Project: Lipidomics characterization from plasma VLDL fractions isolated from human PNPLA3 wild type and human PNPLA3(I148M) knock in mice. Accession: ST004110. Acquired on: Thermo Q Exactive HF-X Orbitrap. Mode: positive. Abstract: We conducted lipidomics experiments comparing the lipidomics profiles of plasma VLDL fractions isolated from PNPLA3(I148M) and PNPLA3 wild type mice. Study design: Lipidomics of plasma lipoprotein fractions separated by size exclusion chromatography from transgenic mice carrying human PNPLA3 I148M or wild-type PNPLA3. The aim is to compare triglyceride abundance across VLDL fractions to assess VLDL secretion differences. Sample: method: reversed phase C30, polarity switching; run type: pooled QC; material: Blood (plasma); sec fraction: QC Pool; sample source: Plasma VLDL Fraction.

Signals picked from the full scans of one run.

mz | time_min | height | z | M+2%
1106.3043 | 17.07 | 8.9e5 | - | -
713.6541 | 17.07 | 4.8e5 | - | -
746.5613 | 17.07 | 3.2e5 | - | -
688.5197 | 17.07 | 2.9e5 | - | -
214.2342 | 17.07 | 4.1e5 | - | -
302.5591 | 17.08 | 7.7e5 | - | -
205.0743 | 17.08 | 2.7e5 | - | -
637.6217 | 17.09 | 3.9e5 | - | -
725.6869 | 17.09 | 2.7e5 | - | -
228.2318 | 17.09 | 2.3e5 | - | -
233.0780 | 17.10 | 3.6e5 | - | -
1354.3475 | 17.10 | 3.2e5 | - | -
596.5117 | 17.10 | 2.3e5 | - | -
419.3144 | 17.10 | 2.3e5 | - | -
288.2528 | 17.10 | 2.1e5 | - | -
1065.3587 | 17.11 | 4.8e5 | - | -
801.6820 | 17.11 | 3.8e5 | - | -
939.8475 | 17.11 | 3.6e5 | - | -
610.1833 | 17.11 | 3.3e5 | - | -
241.0502 | 17.11 | 3.0e5 | - | -
338.3411 | 17.11 | 2.7e5 | - | -
344.2272 | 17.11 | 2.6e5 | - | -
415.2107 | 17.11 | 2.2e5 | - | -
579.5132 | 17.11 | 2.8e5 | - | -
546.2843 | 17.11 | 2.4e5 | - | -
782.6947 | 17.12 | 4.3e5 | - | -
226.1797 | 17.12 | 3.4e5 | - | -
628.1934 | 17.12 | 2.7e5 | - | -
319.2838 | 17.12 | 1.9e5 | - | -
376.3180 | 17.12 | 1.9e5 | - | -
554.1751 | 17.13 | 3.5e5 | - | -
477.4775 | 17.13 | 2.5e5 | - | -
980.2775 | 17.13 | 2.2e5 | - | -
372.1009 | 17.13 | 2.1e5 | - | -
620.5979 | 17.13 | 2.0e5 | - | -
549.5174 | 17.13 | 2.0e5 | - | -
403.2319 | 17.14 | 4.0e5 | - | -
623.5390 | 17.14 | 4.2e5 | - | -
1353.3517 | 17.14 | 2.8e5 | - | -
605.5422 | 17.14 | 2.4e5 | 1 | 73
